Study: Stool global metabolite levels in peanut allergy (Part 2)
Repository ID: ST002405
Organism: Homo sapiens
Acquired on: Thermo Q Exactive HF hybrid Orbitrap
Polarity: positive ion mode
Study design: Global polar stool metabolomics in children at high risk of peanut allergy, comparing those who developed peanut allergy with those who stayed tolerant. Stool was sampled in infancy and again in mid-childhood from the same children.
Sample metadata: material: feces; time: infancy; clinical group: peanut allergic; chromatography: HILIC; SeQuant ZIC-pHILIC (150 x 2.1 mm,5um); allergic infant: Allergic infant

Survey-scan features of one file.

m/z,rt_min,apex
181.071,10.55,1.4e5
129.055,10.55,1.1e5
163.061,10.58,5.2e5
171.113,10.58,4.2e5
260.161,10.58,3.2e5
300.130,10.58,2.2e5
265.091,10.58,2.0e5
304.149,10.58,1.7e5
211.058,10.58,1.2e5
86.097,10.58,1.0e5
153.041,10.58,9.4e4
130.087,10.60,4.2e5
260.160,10.60,3.0e5
303.117,10.60,1.8e5
117.075,10.60,1.5e5
217.070,10.60,1.5e5
141.066,10.60,1.3e5
122.085,10.60,1.2e5
177.087,10.60,1.2e5
164.067,10.60,1.2e5
160.097,10.60,1.1e5
127.039,10.60,1.0e5
145.050,10.60,8.8e4
184.082,10.63,3.9e5
147.121,10.63,3.1e5
187.108,10.63,2.9e5
149.045,10.63,2.7e5
239.138,10.63,1.9e5
265.086,10.63,1.9e5
303.120,10.63,1.7e5
234.135,10.63,1.4e5
346.195,10.63,1.1e5
224.054,10.63,1.1e5
224.175,10.63,1.1e5
100.076,10.65,6.5e5
305.085,10.65,5.1e5
254.077,10.65,3.6e5
239.140,10.65,2.3e5
265.093,10.65,2.2e5
259.128,10.65,1.7e5
